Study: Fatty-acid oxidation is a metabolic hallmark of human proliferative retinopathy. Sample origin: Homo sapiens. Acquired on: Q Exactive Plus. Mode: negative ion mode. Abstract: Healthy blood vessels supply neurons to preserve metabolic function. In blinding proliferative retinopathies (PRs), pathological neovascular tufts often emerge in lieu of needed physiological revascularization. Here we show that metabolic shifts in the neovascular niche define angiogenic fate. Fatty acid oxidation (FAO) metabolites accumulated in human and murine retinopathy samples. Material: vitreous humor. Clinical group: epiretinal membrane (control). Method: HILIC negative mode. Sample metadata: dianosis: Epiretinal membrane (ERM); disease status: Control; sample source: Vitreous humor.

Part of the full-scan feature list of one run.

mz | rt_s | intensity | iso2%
141.020 | 38 | 2.2e5 | -
127.001 | 39 | 8.4e5 | -
141.001 | 39 | 2.5e5 | -
136.991 | 39 | 1.6e5 | -
100.934 | 39 | 1.4e6 | -
130.944 | 40 | 6.5e5 | -
175.037 | 40 | 3.5e5 | -
100.934 | 40 | 1.6e6 | -
170.960 | 40 | 1.8e5 | -
89.024 | 41 | 1.7e6 | -
86.000 | 41 | 4.1e5 | -
141.001 | 41 | 2.1e5 | -
260.956 | 41 | 2.6e5 | -
90.986 | 43 | 1.6e6 | -
212.092 | 43 | 2.4e5 | -
138.020 | 43 | 1.6e5 | -
246.940 | 43 | 8.3e5 | -
124.012 | 43 | 1.8e5 | -
175.036 | 44 | 3.8e5 | -
286.050 | 44 | 1.7e5 | -
127.001 | 44 | 7.8e5 | -
330.998 | 44 | 2.9e5 | -
148.989 | 44 | 2.5e5 | -
141.001 | 44 | 2.0e5 | -
212.095 | 44 | 1.5e5 | -
212.059 | 45 | 1.9e5 | -
109.996 | 45 | 4.7e5 | -
119.017 | 45 | 1.1e6 | -
175.036 | 45 | 3.5e5 | -
215.005 | 45 | 2.8e5 | -
246.995 | 46 | 1.9e5 | -
287.044 | 46 | 1.8e5 | -
89.024 | 46 | 1.6e6 | -
156.013 | 46 | 1.5e6 | -
169.963 | 46 | 2.5e5 | -
127.001 | 47 | 7.3e5 | -
175.053 | 47 | 2.9e5 | -
141.001 | 47 | 2.1e5 | -
90.986 | 47 | 1.9e6 | -
175.036 | 47 | 3.6e5 | -
141.001 | 48 | 1.8e5 | -
232.925 | 48 | 8.7e5 | -
174.955 | 49 | 6.6e5 | -
214.079 | 49 | 3.9e5 | -
174.962 | 49 | 1.9e5 | -
119.017 | 49 | 1.2e6 | -
345.014 | 49 | 3.2e5 | -
156.944 | 49 | 2.5e5 | -
187.977 | 49 | 1.7e5 | -
110.993 | 50 | 3.2e5 | -
90.986 | 50 | 1.5e6 | -
101.934 | 51 | 1.7e5 | -
158.912 | 51 | 2.7e5 | -
299.063 | 51 | 8.6e5 | -
198.966 | 51 | 2.6e5 | -
225.080 | 52 | 2.7e5 | -
90.986 | 52 | 1.8e6 | -
127.001 | 52 | 7.5e5 | -
157.033 | 52 | 2.5e5 | -
141.001 | 52 | 2.1e5 | -
119.017 | 53 | 1.2e6 | -
196.994 | 53 | 3.2e5 | -
130.944 | 53 | 6.4e5 | -
146.966 | 53 | 4.0e5 | -
77.970 | 53 | 2.2e5 | -
90.986 | 54 | 1.7e6 | -
141.021 | 54 | 1.6e5 | -
110.993 | 54 | 3.3e5 | -
383.120 | 55 | 3.0e5 | -
212.062 | 55 | 3.7e5 | -
175.037 | 55 | 2.7e5 | -
91.022 | 56 | 2.4e5 | -
212.067 | 56 | 9.5e5 | -
695.316 | 56 | 4.4e5 | -
313.079 | 57 | 4.3e5 | -
163.113 | 57 | 2.4e5 | -
100.934 | 57 | 1.6e6 | -
286.047 | 57 | 2.3e5 | -
240.059 | 57 | 1.6e5 | -
165.041 | 57 | 7.5e5 | -
90.986 | 58 | 1.8e6 | -
221.155 | 59 | 1.6e5 | -
90.986 | 59 | 1.9e6 | -
223.028 | 59 | 4.6e5 | -
336.327 | 59 | 2.0e5 | -
325.250 | 59 | 2.0e5 | -
239.060 | 59 | 9.4e5 | -
367.213 | 59 | 2.3e5 | -
214.145 | 59 | 2.1e5 | -
141.001 | 59 | 2.1e5 | -
296.151 | 59 | 1.8e5 | -
226.182 | 60 | 2.6e5 | -
396.349 | 60 | 1.8e5 | -
297.047 | 60 | 1.7e5 | -
326.307 | 60 | 1.5e5 | -
417.323 | 60 | 1.5e5 | -
170.119 | 60 | 2.8e5 | -
386.328 | 60 | 1.5e5 | -
90.986 | 60 | 1.7e6 | -
298.166 | 60 | 3.0e5 | -
298.275 | 60 | 2.1e5 | -
358.187 | 60 | 1.5e5 | -
223.020 | 60 | 2.0e5 | -
201.125 | 60 | 1.8e5 | -
119.017 | 61 | 1.1e6 | -
169.087 | 61 | 1.9e5 | -
208.069 | 61 | 8.0e5 | -
99.045 | 61 | 7.0e5 | -
299.117 | 61 | 6.2e5 | -
194.057 | 61 | 4.7e5 | -
205.054 | 61 | 2.9e5 | -
414.255 | 61 | 2.1e5 | -
309.171 | 61 | 1.9e5 | -
301.166 | 61 | 1.7e5 | -
177.040 | 61 | 1.9e6 | -
291.102 | 61 | 1.9e5 | -
492.286 | 61 | 1.8e5 | -
257.139 | 61 | 1.5e5 | -
583.282 | 62 | 2.0e5 | -
514.325 | 62 | 1.6e6 | -
119.017 | 62 | 1.1e6 | -
487.306 | 62 | 1.0e6 | 40
511.349 | 62 | 6.0e5 | -
497.335 | 62 | 3.0e5 | -
357.192 | 62 | 1.8e5 | -
113.022 | 62 | 7.1e5 | -
255.124 | 62 | 2.1e5 | -
485.313 | 62 | 1.6e5 | -
267.124 | 62 | 1.6e5 | -
220.065 | 62 | 2.4e5 | -
262.231 | 62 | 1.8e5 | -
299.150 | 63 | 2.0e5 | -
142.020 | 63 | 7.8e5 | -
139.077 | 63 | 2.4e5 | -
266.107 | 63 | 2.2e5 | -
97.029 | 63 | 2.0e5 | -
527.345 | 64 | 1.3e6 | 6
407.281 | 64 | 3.9e5 | -
453.336 | 64 | 2.7e5 | -
525.344 | 64 | 2.5e5 | -
267.091 | 64 | 2.4e5 | -
111.045 | 64 | 2.3e5 | -
151.077 | 64 | 2.0e5 | -
331.177 | 64 | 2.0e5 | -
259.155 | 64 | 1.9e5 | -
197.118 | 64 | 1.8e5 | -
459.312 | 64 | 1.7e5 | -
334.144 | 64 | 1.6e5 | -
270.135 | 64 | 1.6e5 | -
285.101 | 64 | 1.9e6 | -
271.086 | 64 | 1.2e6 | -
433.297 | 64 | 6.2e5 | -
473.219 | 64 | 6.2e5 | -
115.040 | 64 | 2.8e5 | -
209.073 | 64 | 2.3e5 | -
387.203 | 64 | 2.1e5 | -
129.056 | 64 | 1.9e5 | -
359.172 | 64 | 1.9e5 | -
171.139 | 64 | 1.9e5 | -
343.177 | 64 | 1.7e5 | -
185.082 | 64 | 4.2e5 | -
329.161 | 64 | 3.5e5 | -
211.065 | 64 | 3.4e5 | -
494.302 | 64 | 2.8e5 | -
174.059 | 64 | 2.5e5 | -
315.145 | 64 | 2.5e5 | -
215.093 | 64 | 2.4e5 | -
293.176 | 64 | 2.2e5 | -
333.156 | 64 | 2.0e5 | -
195.103 | 64 | 2.0e5 | -
201.026 | 64 | 1.9e5 | -
263.135 | 64 | 1.9e5 | -
327.182 | 64 | 1.9e5 | -
313.130 | 64 | 1.8e5 | -
143.021 | 64 | 1.7e5 | -
343.140 | 64 | 1.6e5 | -
259.119 | 64 | 1.5e5 | -
271.166 | 64 | 1.8e6 | -
259.145 | 64 | 4.8e5 | -
113.061 | 64 | 4.7e5 | -
275.150 | 64 | 4.4e5 | -
206.140 | 64 | 3.5e5 | -
127.040 | 64 | 2.9e5 | -
226.158 | 64 | 2.7e5 | -
239.092 | 64 | 2.4e5 | -
202.054 | 64 | 1.9e5 | -
137.061 | 64 | 1.7e5 | -
347.172 | 64 | 1.7e5 | -
263.107 | 64 | 1.6e5 | -
211.098 | 64 | 1.6e5 | -
391.238 | 64 | 1.5e5 | -
416.270 | 65 | 4.0e5 | -
317.161 | 65 | 3.5e5 | -
169.018 | 65 | 2.6e5 | -
390.255 | 65 | 2.1e5 | -
243.124 | 65 | 1.8e5 | -
508.317 | 65 | 1.6e5 | -
537.344 | 65 | 1.6e5 | -
434.300 | 65 | 1.5e5 | -
257.103 | 65 | 3.9e5 | -
